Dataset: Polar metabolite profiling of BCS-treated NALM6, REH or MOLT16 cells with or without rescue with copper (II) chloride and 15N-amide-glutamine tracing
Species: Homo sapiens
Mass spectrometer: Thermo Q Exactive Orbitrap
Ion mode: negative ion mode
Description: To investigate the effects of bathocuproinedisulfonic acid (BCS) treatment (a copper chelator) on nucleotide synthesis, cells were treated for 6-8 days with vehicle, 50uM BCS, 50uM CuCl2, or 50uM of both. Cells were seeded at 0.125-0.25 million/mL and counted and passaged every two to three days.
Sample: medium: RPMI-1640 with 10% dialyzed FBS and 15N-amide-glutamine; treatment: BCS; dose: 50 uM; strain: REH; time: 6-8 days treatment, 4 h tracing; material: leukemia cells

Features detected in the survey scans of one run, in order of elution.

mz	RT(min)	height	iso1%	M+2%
265.030	1.81	1.1e6	9	8
275.980	1.81	8.0e5	-	-
180.014	1.81	7.6e5	-	-
549.961	1.81	7.2e5	-	-
260.993	1.81	4.9e5	20	17
798.251	1.81	4.7e5	-	-
420.034	1.81	4.2e5	-	-
870.588	1.81	4.1e5	-	-
297.154	1.81	3.5e5	-	-
548.968	1.81	3.1e5	-	-
168.968	1.81	2.7e5	-	-
279.161	1.81	2.5e5	-	-
848.602	1.81	2.5e5	-	-
257.990	1.81	2.2e5	-	-
341.271	1.81	2.1e5	-	-
394.007	1.81	2.0e5	-	-
94.754	1.81	1.9e5	-	-
337.013	1.81	1.8e5	-	-
105.752	1.81	1.7e5	-	-
179.019	1.81	1.7e5	-	-
269.213	1.83	6.0e5	15	-
248.081	1.83	4.3e5	38	-
241.218	1.83	4.0e5	-	-
310.175	1.83	2.7e5	-	-
151.982	1.83	2.6e5	-	-
843.561	1.83	2.1e5	-	-
299.260	1.83	2.1e5	-	-
255.198	1.83	1.9e5	-	-
227.203	1.85	7.5e5	18	-
189.080	1.86	1.7e5	-	-
213.187	1.88	2.9e5	-	-
309.172	1.93	1.2e6	-	-
294.180	1.93	7.1e5	-	-
395.038	1.93	5.2e5	-	-
271.229	1.93	3.7e5	21	-
224.003	1.93	3.4e5	-	-
267.161	1.93	2.4e5	-	-
241.182	1.93	2.2e5	-	-
210.024	1.93	2.0e5	-	-
269.140	1.93	2.0e5	-	-
409.985	1.93	1.6e5	-	-
107.026	1.96	1.6e5	-	-
408.981	1.98	6.2e5	-	-
806.594	1.98	3.0e5	-	-
185.156	1.98	2.6e5	-	-
365.990	1.98	2.4e5	-	-
243.197	1.98	2.1e5	-	-
251.484	1.98	1.9e5	-	-
352.982	1.98	1.7e5	-	-
872.602	1.98	1.6e5	-	-
456.976	2.00	4.1e5	-	-
350.985	2.00	2.0e5	-	-
213.151	2.00	1.8e5	-	-
211.135	2.03	1.6e5	-	-
157.125	2.05	2.0e6	10	-
820.573	2.05	1.2e6	-	-
818.557	2.05	3.9e5	-	-
763.563	2.05	3.7e5	-	-
349.978	2.05	3.5e5	-	-
794.555	2.05	3.1e5	-	-
185.970	2.05	2.5e5	-	-
154.949	2.05	2.5e5	-	-
199.135	2.05	2.0e5	-	-
332.976	2.05	2.0e5	-	-
233.156	2.05	1.9e5	-	-
458.971	2.05	1.9e5	33	-
205.161	2.05	1.8e5	-	-
849.000	2.08	1.0e6	40	-
192.050	2.08	9.7e5	-	-
199.172	2.08	6.4e5	-	-
272.051	2.08	5.0e5	-	-
212.013	2.08	3.6e5	-	-
258.008	2.08	3.4e5	-	-
393.023	2.08	3.2e5	-	-
212.003	2.08	3.0e5	-	-
165.042	2.08	3.0e5	-	-
123.017	2.08	3.0e5	-	-
485.993	2.08	2.9e5	-	-
289.102	2.08	2.6e5	-	-
239.130	2.08	2.5e5	-	-
798.251	2.08	2.5e5	-	-
793.545	2.08	2.4e5	-	-
482.256	2.08	2.2e5	53	-
744.556	2.08	2.1e5	-	-
179.019	2.08	2.1e5	-	-
332.072	2.08	1.8e5	-	-
394.007	2.08	1.8e5	-	-
135.988	2.08	1.6e5	-	-
843.560	2.08	1.6e5	-	-
242.053	2.10	5.0e5	17	-
350.015	2.10	1.7e5	-	-
770.056	2.10	5.0e5	-	-
210.042	2.10	2.9e5	-	-
299.223	2.10	1.8e5	-	-
108.005	2.10	1.7e5	-	-
333.092	2.12	6.6e5	-	-
171.141	2.13	7.0e5	-	-
316.041	2.13	3.5e5	-	-
143.109	2.15	9.4e5	-	-
279.045	2.15	2.5e5	-	-
242.177	2.17	1.8e6	-	-
394.966	2.17	1.8e6	16	8
257.982	2.17	1.1e6	-	-
285.208	2.17	2.4e5	-	-
378.024	2.18	3.3e5	-	-
391.287	2.19	9.1e5	27	3
272.063	2.20	7.0e5	-	-
457.055	2.20	4.8e5	26	-
243.180	2.20	2.6e5	-	-
376.063	2.20	2.1e5	-	-
284.051	2.20	2.0e5	-	-
232.926	2.20	1.7e5	-	-
226.182	2.20	1.6e5	-	-
105.047	2.20	1.6e5	-	-
254.053	2.22	2.6e5	-	-
197.997	2.22	3.7e5	-	-
185.120	2.22	2.5e5	-	-
393.982	2.22	1.9e5	11	-
189.080	2.22	1.9e5	-	-
268.074	2.24	6.1e5	-	-
107.038	2.25	8.0e5	-	-
97.041	2.25	3.5e5	-	-
107.026	2.25	3.4e5	-	-
108.022	2.25	3.3e5	-	-
110.038	2.25	3.0e5	-	-
161.048	2.25	2.7e5	-	-
138.069	2.25	2.4e5	-	-
149.048	2.25	2.2e5	-	-
202.075	2.25	2.0e5	-	-
138.032	2.25	1.9e5	-	-
295.899	2.27	1.7e5	-	-
129.094	2.27	7.7e5	-	-
228.161	2.27	2.9e5	-	-
438.992	2.27	2.2e5	-	-
215.112	2.32	1.6e5	-	-
646.987	2.34	2.0e6	28	13
570.041	2.34	2.1e5	25	-
171.104	2.35	5.1e5	-	-
348.047	2.35	2.2e5	-	-
185.988	2.35	1.9e5	-	-
199.771	2.35	1.6e5	-	-
276.012	2.37	2.5e5	-	-
503.983	2.39	6.2e5	18	-
527.035	2.39	1.8e5	-	-
257.982	2.40	1.0e6	-	-
132.058	2.40	9.6e5	-	-
148.053	2.40	7.8e5	-	-
134.038	2.40	7.1e5	-	-
145.054	2.40	7.0e5	-	-
121.054	2.40	6.4e5	-	-
163.064	2.40	5.3e5	-	-
122.038	2.40	5.2e5	-	-
133.054	2.40	5.0e5	-	-
118.043	2.40	5.0e5	-	-
171.069	2.40	4.9e5	-	-
130.043	2.40	4.5e5	-	-
157.053	2.40	4.4e5	-	-
197.014	2.40	4.2e5	-	-
175.064	2.40	3.9e5	-	-
151.011	2.40	3.7e5	-	-
147.069	2.40	3.6e5	-	-
150.069	2.40	3.5e5	-	-
202.075	2.40	3.1e5	-	-
187.063	2.40	3.1e5	-	-
149.048	2.40	2.8e5	-	-
160.053	2.40	2.7e5	-	-
120.022	2.40	2.5e5	-	-
271.192	2.40	2.5e5	-	-
164.048	2.40	2.5e5	-	-
138.069	2.40	2.3e5	-	-
179.059	2.40	2.2e5	-	-
186.080	2.40	2.2e5	-	-
214.075	2.40	2.1e5	-	-
300.159	2.40	2.1e5	38	-
116.027	2.40	2.1e5	-	-
153.032	2.40	2.0e5	-	-
108.022	2.40	1.9e5	-	-
177.080	2.40	1.9e5	-	-
206.058	2.40	1.9e5	-	-
193.074	2.40	1.8e5	-	-
172.064	2.40	1.7e5	-	-
277.030	2.41	1.4e6	-	-
560.993	2.41	2.7e5	30	-
236.003	2.42	2.6e6	10	4
199.977	2.42	2.5e6	8	32
161.037	2.42	2.3e6	-	-
192.014	2.42	1.7e6	-	-
115.078	2.42	1.6e6	-	-
125.990	2.42	1.3e6	-	-
279.993	2.42	1.0e6	14	-
126.997	2.42	9.0e5	-	-
334.051	2.42	7.1e5	14	-
131.038	2.42	5.8e5	-	-
95.025	2.42	5.2e5	-	-
119.027	2.42	4.4e5	-	-
206.005	2.42	3.8e5	-	-
127.987	2.42	3.6e5	-	-
123.022	2.42	3.4e5	-	-
189.079	2.42	2.9e5	-	-
162.069	2.42	2.9e5	-	-
